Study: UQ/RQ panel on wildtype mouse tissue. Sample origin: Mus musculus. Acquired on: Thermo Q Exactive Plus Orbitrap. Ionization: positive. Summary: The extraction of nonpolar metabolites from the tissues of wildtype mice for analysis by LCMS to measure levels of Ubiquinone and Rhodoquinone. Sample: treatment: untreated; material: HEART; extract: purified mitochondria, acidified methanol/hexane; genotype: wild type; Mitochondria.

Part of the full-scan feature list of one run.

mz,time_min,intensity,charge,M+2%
944.483,0.35,2.3e4,-,-
866.579,0.35,1.4e4,-,-
753.555,0.35,1.4e4,-,-
864.557,0.35,2.6e4,-,-
932.534,0.36,1.7e4,-,-
878.555,0.36,1.6e4,-,-
764.525,0.36,1.4e4,-,-
874.507,0.36,1.5e4,-,-
702.538,0.36,1.8e4,-,-
776.564,0.37,1.9e4,-,-
878.572,0.37,1.8e4,-,-
828.527,0.37,1.5e4,-,-
797.578,0.38,1.5e4,-,-
892.643,0.39,1.4e4,-,-
878.556,0.39,1.5e4,-,-
776.548,0.40,1.8e4,-,-
928.606,0.40,2.8e4,-,-
874.721,0.41,1.9e4,-,-
929.568,0.41,1.6e4,-,-
709.505,0.42,1.6e4,-,-
800.637,0.42,1.5e4,-,-
884.526,0.42,1.5e4,-,-
908.617,0.42,1.4e4,-,-
878.568,0.43,2.2e4,-,-
749.535,0.43,1.7e4,-,-
842.554,0.43,1.5e4,-,-
882.629,0.43,2.3e4,-,-
775.605,0.43,2.1e4,-,-
702.269,0.44,2.9e4,-,-
765.182,0.44,1.8e4,-,-
739.159,0.44,1.8e4,-,-
892.654,0.44,1.5e4,-,-
707.222,0.44,2.8e4,1,-
926.542,0.44,2.2e4,-,-
709.200,0.44,1.7e4,-,-
697.198,0.44,2.2e4,-,-
689.205,0.44,1.9e4,-,-
711.211,0.45,1.7e4,-,-
830.551,0.45,2.4e4,1,-
824.619,0.45,1.9e4,-,-
828.537,0.45,1.6e4,-,-
922.721,0.45,1.6e4,1,-
892.645,0.45,1.4e4,-,-
757.558,0.45,2.6e4,-,-
771.582,0.45,2.4e4,-,-
928.583,0.46,2.5e4,-,-
824.605,0.46,1.9e4,-,-
854.582,0.46,2.9e4,-,-
776.551,0.46,2.1e4,-,-
842.663,0.46,3.3e4,1,-
600.230,0.46,1.6e4,-,-
927.752,0.47,3.0e4,-,-
625.196,0.47,2.9e4,-,-
626.227,0.47,2.3e4,-,-
930.617,0.47,2.1e4,-,-
798.590,0.47,1.5e4,-,-
856.580,0.47,1.5e4,-,-
891.596,0.47,1.4e4,-,-
786.296,0.47,1.4e4,-,-
613.214,0.47,2.7e4,-,-
801.263,0.47,2.3e4,-,-
764.606,0.47,2.0e4,-,-
608.386,0.47,1.9e4,-,-
908.617,0.47,1.5e4,-,-
886.757,0.47,1.5e4,-,-
749.620,0.47,1.4e4,-,-
814.282,0.47,1.4e4,-,-
815.278,0.47,2.9e4,-,-
817.461,0.47,2.0e4,-,-
820.592,0.47,2.0e4,-,-
800.631,0.47,1.8e4,-,-
624.198,0.47,1.4e4,-,-
742.547,0.47,2.1e4,-,-
638.214,0.47,1.8e4,-,-
754.558,0.47,1.5e4,-,-
874.738,0.48,3.0e4,-,-
903.585,0.48,2.9e4,-,-
844.614,0.48,2.1e4,-,-
775.607,0.48,2.1e4,-,-
875.730,0.48,1.8e4,-,-
930.598,0.48,1.7e4,-,-
843.665,0.48,1.7e4,-,-
794.575,0.48,2.4e4,-,-
656.233,0.48,1.7e4,-,-
643.216,0.49,2.7e4,-,-
718.540,0.49,2.1e4,-,-
720.292,0.49,1.4e4,-,-
781.251,0.49,2.9e4,-,-
611.186,0.49,2.8e4,-,-
803.234,0.49,2.2e4,-,-
791.215,0.49,2.2e4,-,-
680.975,0.49,1.9e4,1,92
615.063,0.49,1.8e4,-,-
996.665,0.49,1.4e4,-,-
715.303,0.50,2.2e4,-,-
824.618,0.50,2.1e4,-,-
849.160,0.50,1.8e4,-,-
871.144,0.50,1.7e4,-,-
929.561,0.50,1.6e4,-,-
865.127,0.50,1.4e4,-,-
639.256,0.50,1.4e4,-,-
611.065,0.50,3.2e4,1,83
678.982,0.50,1.7e4,-,-
797.581,0.50,1.5e4,-,-
873.142,0.50,1.4e4,-,-
718.546,0.50,1.8e4,-,-
718.540,0.52,1.9e4,-,-
764.531,0.52,1.4e4,-,-
872.633,0.52,1.4e4,-,-
753.553,0.52,1.4e4,-,-
842.552,0.53,2.0e4,-,-
866.568,0.53,1.6e4,-,-
828.518,0.53,1.4e4,-,-
928.603,0.53,2.6e4,-,-
908.618,0.53,1.4e4,-,-
932.523,0.54,1.9e4,-,-
874.479,0.54,1.6e4,1,-
724.532,0.54,1.5e4,-,-
749.513,0.55,1.8e4,-,-
776.552,0.55,1.9e4,-,-
945.483,0.55,1.5e4,-,-
750.539,0.56,1.8e4,-,-
878.574,0.56,1.7e4,-,-
608.238,0.56,1.6e4,-,-
877.559,0.58,2.2e4,-,-
645.548,0.58,1.4e4,-,-
874.740,0.58,2.3e4,-,-
749.529,0.58,1.6e4,-,-
771.568,0.58,1.9e4,-,-
776.549,0.58,2.1e4,-,-
928.577,0.59,2.6e4,-,-
828.527,0.59,1.4e4,-,-
882.626,0.59,2.8e4,-,-
944.481,0.59,2.0e4,-,-
908.619,0.60,1.6e4,-,-
845.610,0.60,1.4e4,-,-
832.246,0.60,3.0e4,-,-
718.547,0.60,2.0e4,-,-
882.600,0.61,2.6e4,-,-
929.559,0.61,2.0e4,-,-
764.608,0.61,1.5e4,-,-
855.576,0.61,1.4e4,-,-
874.483,0.62,1.7e4,-,-
930.591,0.62,1.7e4,-,-
891.594,0.62,1.4e4,-,-
878.576,0.62,1.7e4,-,-
800.639,0.62,1.7e4,-,-
798.605,0.63,1.6e4,-,-
776.560,0.63,2.2e4,-,-
794.575,0.63,2.2e4,-,-
872.628,0.63,1.5e4,-,-
952.771,0.63,1.4e4,-,-
944.475,0.64,2.2e4,-,-
932.515,0.64,2.0e4,-,-
824.607,0.64,1.7e4,-,-
882.626,0.64,2.7e4,-,-
913.569,0.64,1.8e4,-,-
874.489,0.64,1.5e4,1,-
835.618,0.65,3.1e4,-,-
752.555,0.65,2.6e4,-,-
878.574,0.66,2.0e4,-,-
616.463,0.66,2.4e4,1,-
824.618,0.67,1.9e4,-,-
798.591,0.67,1.4e4,-,-
874.741,0.68,2.3e4,-,-
870.561,0.68,1.5e4,1,-
820.585,0.69,1.4e4,-,-
674.506,0.69,1.4e4,-,-
872.627,0.69,1.4e4,-,-
764.601,0.69,1.6e4,-,-
944.482,0.69,1.9e4,-,-
749.517,0.69,1.5e4,-,-
862.530,0.69,2.2e4,-,-
800.624,0.69,1.6e4,-,-
835.625,0.70,2.4e4,-,-
750.531,0.70,1.8e4,-,-
718.541,0.70,2.1e4,-,-
933.530,0.70,2.1e4,-,-
749.533,0.70,1.6e4,-,-
865.569,0.70,2.2e4,-,-
828.528,0.70,1.6e4,-,-
800.637,0.70,1.5e4,-,-
912.564,0.71,2.6e4,-,-
872.635,0.71,1.5e4,-,-
796.574,0.71,2.6e4,-,-
600.496,0.71,1.5e4,-,-
932.515,0.71,2.5e4,-,-
752.557,0.72,2.7e4,-,-
797.578,0.72,1.4e4,-,-
912.565,0.72,2.8e4,-,-
794.574,0.72,2.4e4,1,-
878.571,0.72,1.8e4,-,-
801.670,0.73,1.7e4,-,-
800.624,0.73,1.4e4,-,-
771.584,0.73,1.9e4,-,-
842.548,0.73,1.8e4,-,-
749.532,0.73,1.5e4,-,-
945.485,0.74,1.4e4,-,-
844.621,0.74,1.9e4,-,-
600.499,0.74,1.4e4,-,-
